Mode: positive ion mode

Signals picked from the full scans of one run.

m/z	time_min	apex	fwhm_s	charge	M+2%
380.208	8.15	1.5e4	3	-	-
814.567	8.15	1.1e4	6	1	-
413.266	8.15	1.1e4	23	-	-
808.873	8.15	1.0e4	3	-	-
339.182	8.15	9.9e3	3	1	33
745.477	8.15	9.1e3	1	-	-
876.568	8.15	8.8e3	9	-	-
538.343	8.15	8.4e3	21	-	-
794.580	8.15	8.1e3	10	1	-
755.536	8.15	7.9e3	3	-	-
793.558	8.15	7.6e3	8	-	-
357.137	8.15	7.5e3	80	-	-
783.074	8.15	7.5e3	7	-	-
301.075	8.15	7.3e3	14	1	-
753.524	8.15	5.6e3	3	-	-
822.528	8.15	5.3e3	46	-	-
725.830	8.15	5.2e3	2	-	-
613.427	8.15	5.2e3	3	-	-
382.204	8.15	5.1e3	4	-	-
764.547	8.15	4.5e3	2	-	-
816.584	8.15	4.2e3	7	-	-
599.501	8.15	4.1e3	54	1	-
608.472	8.15	4.0e3	3	-	-
349.183	8.15	3.2e3	59	-	-
494.316	8.15	9.1e3	34	-	-
769.573	8.15	6.1e3	6	-	-
681.575	8.16	9.0e3	3	1	-
569.398	8.17	3.8e3	3	1	-
651.565	8.18	5.5e3	5	1	-
236.070	8.18	5.3e3	10	-	-
554.464	8.18	3.8e3	3	1	-
425.214	8.18	6.3e3	62	1	-
136.021	8.18	5.4e3	170	-	-
651.558	8.18	5.3e3	3	1	-
196.313	8.18	4.8e3	56	-	-
745.559	8.19	7.5e3	4	-	-
383.203	8.19	9.5e3	22	-	-
730.538	8.21	6.2e3	5	-	-
472.365	8.21	4.8e3	3	-	-
719.627	8.21	5.6e3	3	-	-
471.363	8.21	4.5e3	2	-	-
445.338	8.21	4.1e3	3	-	-
359.243	8.22	6.0e3	3	-	-
516.387	8.22	3.8e3	19	1	-
354.284	8.22	7.8e3	53	1	-
473.300	8.23	1.0e4	3	1	-
451.315	8.23	9.1e3	3	-	-
248.055	8.23	3.6e3	5	-	-
494.564	8.25	8.1e3	4	1	-
359.240	8.25	6.6e3	37	-	-
665.463	8.25	5.3e3	16	-	-
730.525	8.26	4.8e3	4	-	-
162.102	8.28	3.3e3	86	-	-
336.324	8.30	9.6e3	3	1	-
735.569	8.30	3.9e3	5	-	-
247.167	8.30	3.8e3	6	-	-
568.429	8.30	9.0e3	3	1	10
406.264	8.31	6.2e3	14	-	-
471.331	8.31	3.7e3	6	-	-
610.575	8.32	4.1e3	3	1	-
229.140	8.32	8.8e3	83	-	-
217.104	8.33	6.9e3	35	-	-
472.359	8.33	4.5e3	17	1	-
165.112	8.33	3.7e3	100	-	-
230.141	8.33	3.2e3	15	-	-
472.366	8.34	4.7e3	3	-	-
284.292	8.34	4.5e3	1	-	-
247.167	8.34	4.2e3	3	1	-
163.098	8.34	3.3e3	71	-	-
372.291	8.34	3.2e3	4	1	-
166.103	8.36	5.5e3	18	-	-
149.082	8.36	5.0e3	52	-	-
312.090	8.37	5.2e3	3	1	22
341.304	8.37	5.0e3	3	1	-
735.569	8.38	4.2e3	12	-	-
633.148	8.39	3.7e3	3	1	44
354.283	8.41	6.1e3	24	-	-
247.163	8.42	3.6e3	3	-	-
665.459	8.43	5.0e3	5	-	-
299.138	8.43	3.7e3	2	-	-
247.167	8.44	3.6e3	6	-	-
820.609	8.44	3.4e3	4	-	-
709.506	8.44	5.5e3	13	-	-
776.583	8.45	4.5e3	3	-	-
663.453	8.46	1.7e4	7	-	-
708.491	8.46	1.2e4	69	-	-
522.595	8.46	1.1e4	4	1	-
737.520	8.47	4.7e3	2	1	-
685.434	8.47	6.7e3	14	-	-
737.511	8.47	4.9e3	5	1	-
688.534	8.48	1.8e4	4	-	-
689.547	8.48	7.6e3	6	1	-
693.486	8.50	8.0e3	6	1	12
650.463	8.50	4.9e3	3	1	-
644.508	8.50	2.0e4	4	1	8
280.100	8.51	9.0e3	2	-	-
167.993	8.51	6.8e3	2	-	-
649.463	8.51	1.5e4	4	-	-
236.070	8.51	6.2e3	10	-	-
471.332	8.51	4.1e3	16	-	-
